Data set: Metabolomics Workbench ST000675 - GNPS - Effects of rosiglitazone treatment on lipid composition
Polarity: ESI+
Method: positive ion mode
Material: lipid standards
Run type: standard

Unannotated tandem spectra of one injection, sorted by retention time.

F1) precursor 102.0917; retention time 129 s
  58.069 | 98
  60.048 | 999
  60.085 | 151
  72.080 | 22
  74.099 | 69
  102.093 | 874

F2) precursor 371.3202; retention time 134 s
  59.064 | 999
  88.114 | 62
  98.975 | 33
  101.063 | 99
  111.039 | 121
  129.053 | 84
  157.101 | 21
  162.923 | 63
  188.997 | 90
  204.975 | 24
  206.992 | 95
  244.923 | 77
  249.038 | 52
  251.028 | 78
  259.187 | 53
  266.953 | 215
  267.009 | 54
  272.182 | 109
  308.974 | 58
  310.943 | 87
  310.994 | 58
  312.199 | 87
  326.291 | 550
  353.272 | 62
  355.060 | 233
  371.322 | 523

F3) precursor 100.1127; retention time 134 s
  55.059 | 999
  58.064 | 75
  58.077 | 37
  83.088 | 634
  100.114 | 789

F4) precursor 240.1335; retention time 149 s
  84.085 | 79
  85.037 | 159
  85.046 | 185
  98.961 | 57
  98.971 | 85
  105.039 | 132
  127.088 | 695
  149.022 | 175
  157.097 | 144
  157.973 | 288
  158.011 | 360
  180.979 | 809
  195.123 | 200
  195.133 | 120
  198.118 | 81
  198.953 | 81
  198.999 | 202
  240.132 | 999

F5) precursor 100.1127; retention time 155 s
  53.042 | 40
  55.058 | 894
  58.067 | 52
  59.051 | 25
  59.063 | 23
  83.088 | 719
  100.114 | 999

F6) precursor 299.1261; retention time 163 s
  96.950 | 98
  98.976 | 99
  130.939 | 822
  135.001 | 58
  152.919 | 184
  187.001 | 999
  192.980 | 103
  194.923 | 346
  215.118 | 73
  216.956 | 73
  236.925 | 114
  243.066 | 425
  257.967 | 159
  280.923 | 311
  281.054 | 291
  282.281 | 458
  283.054 | 83
  299.129 | 214

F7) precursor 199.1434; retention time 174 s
  54.991 | 24
  57.936 | 199
  98.962 | 288
  98.974 | 204
  113.984 | 171
  115.060 | 52
  116.950 | 226
  127.953 | 54
  134.955 | 75
  140.006 | 119
  157.094 | 161
  157.974 | 999
  158.012 | 126
  180.980 | 130

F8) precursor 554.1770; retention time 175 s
  73.048 | 23
  147.068 | 24
  207.033 | 142
  223.064 | 298
  241.070 | 20
  266.999 | 282
  281.053 | 256
  297.083 | 46
  341.013 | 36
  355.069 | 775
  371.102 | 999
  445.111 | 41
  519.149 | 31
  537.144 | 81
  554.181 | 265

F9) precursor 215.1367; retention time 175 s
  54.945 | 49
  69.968 | 92
  71.942 | 37
  112.920 | 39
  113.951 | 999
  131.959 | 25
  131.969 | 50
  154.976 | 801
  155.998 | 82
  173.135 | 87
  174.004 | 58

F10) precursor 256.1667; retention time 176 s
  59.050 | 92
  77.038 | 141
  89.061 | 38
  105.034 | 999
  113.949 | 257
  113.960 | 128
  127.092 | 45
  154.975 | 166
  154.988 | 150
  163.074 | 836
  195.950 | 280
  196.011 | 56
  239.127 | 124
  239.151 | 867

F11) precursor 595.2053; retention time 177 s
  59.064 | 429
  595.201 | 999

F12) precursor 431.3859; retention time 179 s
  180.976 | 34
  244.187 | 218
  273.105 | 42
  343.011 | 70
  371.102 | 24
  371.237 | 49
  431.388 | 999

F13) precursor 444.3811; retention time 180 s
  59.063 | 319
  88.115 | 37
  217.965 | 78
  235.979 | 61
  329.293 | 96
  361.116 | 75
  399.242 | 53
  399.260 | 105
  444.379 | 999

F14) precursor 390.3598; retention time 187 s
  59.064 | 18
  123.077 | 26
  295.231 | 70
  315.229 | 62
  349.055 | 43
  349.072 | 146
  373.247 | 45
  390.362 | 999

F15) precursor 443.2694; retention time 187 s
  278.958 | 45
  309.210 | 739
  338.998 | 46
  383.247 | 293
  443.269 | 999

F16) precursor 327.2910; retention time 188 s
  57.077 | 57
  71.087 | 35
  80.975 | 47
  98.984 | 386
  151.057 | 17
  152.059 | 190
  153.069 | 43
  168.058 | 54
  174.990 | 46
  215.026 | 85
  228.094 | 74
  233.040 | 53
  250.994 | 61
  251.007 | 112
  251.036 | 44
  271.266 | 11
  327.290 | 999

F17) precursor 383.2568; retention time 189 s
  309.217 | 663
  323.223 | 212
  325.288 | 128
  383.256 | 999

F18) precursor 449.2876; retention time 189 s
  104.988 | 72
  367.278 | 999
  367.290 | 544
  389.259 | 399
  449.282 | 396

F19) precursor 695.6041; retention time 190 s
  350.308 | 29
  351.307 | 999
  580.536 | 188
  695.600 | 226

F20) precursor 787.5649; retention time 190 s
  309.210 | 270
  383.247 | 120
  401.253 | 56
  443.267 | 999
  635.500 | 81
  653.503 | 106
  727.535 | 368
  787.560 | 949

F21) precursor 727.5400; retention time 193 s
  309.209 | 351
  367.286 | 46
  383.255 | 221
  401.247 | 19
  401.258 | 101
  401.266 | 39
  443.277 | 20
  475.287 | 10
  533.211 | 122
  563.225 | 34
  563.247 | 23
  635.481 | 36
  635.502 | 36
  653.497 | 320
  667.255 | 62
  667.522 | 311
  727.542 | 999

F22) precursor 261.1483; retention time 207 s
  96.959 | 111
  98.003 | 79
  98.977 | 999
  98.998 | 146
  99.979 | 299
  112.924 | 21
  140.003 | 283
  140.960 | 47
  140.996 | 47
  141.006 | 142
  156.944 | 50
  158.992 | 34
  159.005 | 50
  159.033 | 419
  159.913 | 50
  160.002 | 202
  160.035 | 168
  180.982 | 36
  181.046 | 36
  200.055 | 28
  201.011 | 38
  201.026 | 75
  201.062 | 47
  201.074 | 28
  220.056 | 79

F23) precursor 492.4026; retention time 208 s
  60.081 | 36
  100.113 | 29
  101.118 | 29
  102.128 | 712
  149.018 | 54
  175.115 | 29
  251.045 | 232
  307.108 | 440
  312.959 | 60
  325.238 | 26
  363.173 | 859
  366.215 | 37
  369.012 | 244
  383.018 | 38
  383.057 | 52
  391.285 | 77
  397.083 | 39
  399.069 | 58
  411.101 | 158
  419.232 | 679
  425.110 | 40
  445.145 | 21
  457.187 | 21
  475.141 | 21
  475.183 | 159
  475.301 | 999
  475.339 | 21
  492.407 | 525

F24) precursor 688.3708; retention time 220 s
  105.071 | 82
  285.170 | 45
  343.025 | 49
  357.059 | 151
  431.228 | 166
  431.244 | 442
  549.256 | 125
  549.279 | 436
  551.279 | 999
  653.107 | 136
  671.337 | 827
  671.359 | 482
  671.384 | 69
  688.376 | 209

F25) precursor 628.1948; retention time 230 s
  73.049 | 25
  207.033 | 82
  223.063 | 261
  241.076 | 35
  266.999 | 218
  281.052 | 231
  297.082 | 73
  341.019 | 192
  355.070 | 928
  371.101 | 999
  389.109 | 21
  429.089 | 156
  445.119 | 281
  593.161 | 83
  611.172 | 52
  628.195 | 605

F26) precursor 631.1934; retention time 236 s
  207.033 | 52
  223.063 | 119
  224.067 | 80
  225.059 | 77
  266.999 | 113
  268.001 | 102
  268.997 | 98
  281.053 | 52
  282.054 | 113
  283.050 | 71
  284.050 | 95
  297.088 | 49
  342.022 | 64
  343.019 | 99
  355.072 | 165
  356.069 | 298
  357.072 | 379
  358.069 | 447
  371.100 | 202
  372.103 | 390
  373.098 | 496
  374.100 | 609
  432.095 | 117
  446.125 | 122
  447.119 | 162
  448.122 | 229
  596.148 | 92
  631.196 | 999

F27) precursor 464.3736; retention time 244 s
  74.099 | 599
  207.031 | 159
  223.065 | 189
  267.001 | 120
  281.052 | 221
  341.016 | 39
  341.033 | 58
  343.016 | 185
  355.071 | 387
  429.091 | 131
  431.092 | 44
  447.093 | 67
  447.114 | 167
  447.132 | 67
  464.373 | 999

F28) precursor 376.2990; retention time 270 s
  88.110 | 205
  95.085 | 61
  97.081 | 92
  98.985 | 93
  155.962 | 78
  176.991 | 124
  229.962 | 47
  251.065 | 99
  256.958 | 200
  256.975 | 999
  262.983 | 152
  271.974 | 411
  274.928 | 103
  293.161 | 160
  315.927 | 222
  315.999 | 332
  341.243 | 518
  341.309 | 777
  359.309 | 354

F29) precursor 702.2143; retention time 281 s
  73.049 | 15
  147.066 | 17
  149.045 | 14
  207.032 | 46
  223.064 | 128
  266.998 | 136
  281.051 | 183
  297.082 | 81
  315.095 | 29
  324.991 | 13
  341.018 | 298
  355.070 | 626
  371.101 | 528
  429.090 | 398
  445.120 | 359
  519.148 | 35
  667.176 | 124
  702.215 | 999

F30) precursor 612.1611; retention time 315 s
  207.032 | 132
  223.064 | 243
  265.024 | 32
  266.998 | 75
  281.051 | 999
  297.084 | 602
  299.062 | 100
  355.072 | 804
  371.093 | 23
  371.107 | 43
  373.082 | 43
  595.140 | 227
  612.166 | 656

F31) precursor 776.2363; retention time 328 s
  147.065 | 12
  149.045 | 8
  207.031 | 20
  221.084 | 9
  223.063 | 56
  266.999 | 65
  281.051 | 162
  297.082 | 56
  341.018 | 152
  355.070 | 379
  371.102 | 367
  389.114 | 23
  415.037 | 27
  429.089 | 200
  445.120 | 208
  503.107 | 132
  519.141 | 49
  725.171 | 9
  741.197 | 146
  776.232 | 999

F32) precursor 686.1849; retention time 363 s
  207.029 | 50
  223.063 | 112
  266.998 | 139
  281.052 | 244
  297.085 | 90
  341.024 | 28
  355.070 | 847
  371.103 | 702
  373.084 | 37
  429.090 | 97
  686.183 | 999

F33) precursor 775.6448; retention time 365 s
  184.073 | 238
  717.591 | 999
  775.646 | 144

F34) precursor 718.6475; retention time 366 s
  125.000 | 45
  184.073 | 999
  185.076 | 276
  700.583 | 65

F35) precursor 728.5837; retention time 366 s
  184.072 | 307
  516.527 | 29
  556.509 | 212
  680.498 | 345
  699.589 | 25
  717.587 | 999
  718.579 | 46
  728.580 | 149

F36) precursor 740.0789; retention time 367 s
  534.527 | 23
  556.504 | 893
  557.517 | 34
  680.498 | 999
  681.502 | 125
  740.071 | 35

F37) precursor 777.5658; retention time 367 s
  184.074 | 147
  185.079 | 43
  680.499 | 37
  718.571 | 44
  718.597 | 121
  719.594 | 999
  739.570 | 51
  747.545 | 83
  777.570 | 99

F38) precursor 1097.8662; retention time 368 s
  556.503 | 68
  680.498 | 161
  739.572 | 999
  1097.866 | 586

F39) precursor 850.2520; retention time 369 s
  207.033 | 13
  221.085 | 14
  223.064 | 35
  267.000 | 48
  281.052 | 107
  297.084 | 37
  341.018 | 125
  355.072 | 428
  371.102 | 302
  389.115 | 10
  415.038 | 19
  429.091 | 155
  445.121 | 188
  503.109 | 50
  519.139 | 31
  577.126 | 26
  593.157 | 11
  799.184 | 10
  815.216 | 153
  850.252 | 999

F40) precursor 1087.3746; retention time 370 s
  184.074 | 198
  556.519 | 77
  680.474 | 212
  681.500 | 35
  717.587 | 833
  718.594 | 261
  718.624 | 130
  739.573 | 809
  740.552 | 162
  740.579 | 258
  967.470 | 17
  1025.445 | 52
  1087.365 | 999

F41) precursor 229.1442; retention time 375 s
  54.937 | 53
  59.066 | 222
  95.966 | 282
  127.954 | 999
  128.951 | 205
  154.971 | 808
  168.980 | 656
  169.092 | 281
  169.967 | 188
  184.924 | 392

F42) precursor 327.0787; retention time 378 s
  98.985 | 705
  152.053 | 38
  152.064 | 77
  174.993 | 80
  204.936 | 89
  228.093 | 141
  251.009 | 222
  266.994 | 51
  327.078 | 999

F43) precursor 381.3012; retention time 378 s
  153.068 | 49
  172.944 | 259
  172.977 | 155
  260.953 | 318
  381.296 | 999

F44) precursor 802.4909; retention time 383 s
  192.961 | 10
  223.968 | 31
  223.977 | 11
  445.204 | 213
  463.213 | 32
  532.229 | 218
  532.266 | 47
  579.516 | 22
  715.462 | 420
  802.493 | 999

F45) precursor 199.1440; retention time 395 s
  54.998 | 76
  57.935 | 130
  57.951 | 78
  74.098 | 29
  98.960 | 306
  98.978 | 230
  116.951 | 148
  130.965 | 117
  130.976 | 78
  134.962 | 318
  138.975 | 81
  157.973 | 999
  158.010 | 86
  199.144 | 482

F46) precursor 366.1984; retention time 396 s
  88.114 | 148
  189.936 | 89
  201.048 | 57
  279.095 | 999
  296.906 | 139
  314.919 | 143
  331.952 | 383
  366.198 | 39

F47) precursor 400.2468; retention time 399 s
  74.099 | 123
  88.113 | 999

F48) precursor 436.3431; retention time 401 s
  149.023 | 999
  167.028 | 44
  167.039 | 53
  279.160 | 239
  391.280 | 398
  391.298 | 81
  436.337 | 947

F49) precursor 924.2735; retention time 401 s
  207.032 | 10
  221.084 | 13
  223.063 | 25
  266.999 | 40
  281.051 | 72
  297.083 | 21
  341.018 | 107
  355.070 | 310
  371.102 | 279
  415.038 | 15
  429.089 | 240
  445.119 | 182
  503.107 | 37
  519.138 | 39
  577.128 | 11
  651.145 | 7
  873.199 | 10
  889.233 | 125
  924.269 | 999

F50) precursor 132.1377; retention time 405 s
  58.069 | 169
  72.081 | 21
  73.043 | 25
  74.064 | 43
  86.099 | 879
  90.091 | 24
  100.114 | 18
  114.132 | 58
  115.087 | 75
  115.140 | 45
  132.139 | 999

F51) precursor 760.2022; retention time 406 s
  207.032 | 23
  223.064 | 64
  265.028 | 16
  266.997 | 62
  268.977 | 10
  281.053 | 130
  297.084 | 35
  341.020 | 46
  342.017 | 11
  355.072 | 363
  371.104 | 378
  429.067 | 8
  429.091 | 77
  445.120 | 21
  447.086 | 25
  489.062 | 13
  563.065 | 19
  760.206 | 999
